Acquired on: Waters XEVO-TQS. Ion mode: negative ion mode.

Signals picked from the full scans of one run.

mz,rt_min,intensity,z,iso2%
172.809,1.97,1.3e6,-,-
168.966,2.01,3.1e6,-,-
168.646,2.01,3.0e6,-,-
207.004,2.01,2.7e6,-,-
206.555,2.01,2.0e6,-,-
228.455,2.01,1.8e6,-,-
206.684,2.01,1.8e6,-,-
310.672,2.01,1.4e6,-,-
206.940,2.01,1.3e6,-,-
255.157,2.01,1.1e6,-,-
212.767,2.01,1.1e6,-,-
212.959,2.01,9.4e5,-,-
311.632,2.01,9.1e5,-,-
219.106,2.01,9.0e5,-,-
126.893,2.01,8.1e5,-,-
136.115,2.01,7.6e5,-,-
169.158,2.04,2.9e6,-,-
207.260,2.04,2.1e6,-,-
206.748,2.04,1.8e6,-,-
61.443,2.04,1.5e6,-,-
228.519,2.04,1.2e6,-,-
60.674,2.04,1.1e6,-,-
168.518,2.07,2.4e6,-,-
207.068,2.07,2.2e6,-,-
169.351,2.07,2.0e6,-,-
206.812,2.07,1.6e6,-,-
379.182,2.07,9.3e5,-,-
310.736,2.07,8.9e5,-,-
168.710,2.11,3.7e6,-,-
339.229,2.11,1.5e6,-,-
283.459,2.11,1.2e6,-,-
168.454,2.11,1.1e6,-,-
233.002,2.11,1.1e6,-,-
325.207,2.14,2.5e6,-,-
60.738,2.14,8.3e5,-,-
60.610,2.14,7.8e5,-,-
255.349,2.18,1.7e6,-,-
218.850,2.18,1.6e6,-,-
218.978,2.18,1.3e6,-,-
135.859,2.18,1.3e6,-,-
297.098,2.18,1.2e6,-,-
163.075,2.18,9.1e5,-,-
324.630,2.18,9.1e5,-,-
311.568,2.21,1.3e6,-,-
283.075,2.21,1.3e6,-,-
310.992,2.21,1.2e6,-,-
168.902,2.24,3.3e6,-,-
148.026,2.24,1.8e6,-,-
173.257,2.24,1.4e6,-,-
311.440,2.24,1.4e6,-,-
297.162,2.24,1.1e6,-,-
172.745,2.28,2.5e6,-,-
136.179,2.28,2.2e6,-,-
310.864,2.28,1.6e6,-,-
135.667,2.28,1.5e6,-,-
229.224,2.28,1.3e6,-,-
233.194,2.28,7.5e5,-,-
213.087,2.31,1.9e6,-,-
259.831,2.31,1.2e6,-,-
228.967,2.31,1.2e6,-,-
218.786,2.31,8.5e5,-,-
514.083,2.34,9.6e6,-,-
514.403,2.34,9.2e6,-,-
513.955,2.34,5.3e6,-,-
514.851,2.34,4.2e6,-,-
514.723,2.34,3.8e6,-,-
515.171,2.34,3.7e6,-,-
515.235,2.34,3.4e6,-,-
172.937,2.34,1.9e6,-,-
255.285,2.34,1.3e6,-,-
195.285,2.34,1.1e6,-,-
60.802,2.34,1.1e6,-,-
296.777,2.34,8.0e5,-,-
514.211,2.38,4.8e6,-,-
95.321,2.38,1.3e6,-,-
195.349,2.38,7.7e5,-,-
147.194,2.41,3.0e6,-,-
325.399,2.41,1.9e6,-,-
194.453,2.41,9.7e5,-,-
313.874,2.41,8.6e5,-,-
311.376,2.45,1.8e6,-,-
212.895,2.45,1.2e6,-,-
232.938,2.45,8.7e5,-,-
194.517,2.48,1.3e6,-,-
283.203,2.48,1.2e6,-,-
254.773,2.48,9.0e5,-,-
94.617,2.51,2.1e6,-,-
324.823,2.51,1.6e6,-,-
255.157,2.51,1.2e6,-,-
254.965,2.55,1.2e6,-,-
311.312,2.58,2.4e6,-,-
213.151,2.58,1.3e6,-,-
136.243,2.58,1.2e6,-,-
60.866,2.58,1.2e6,-,-
283.331,2.58,9.8e5,-,-
172.488,2.62,1.1e6,-,-
60.930,2.65,2.2e6,-,-
219.234,2.65,2.1e6,-,-
254.901,2.65,1.2e6,-,-
310.672,2.65,1.1e6,-,-
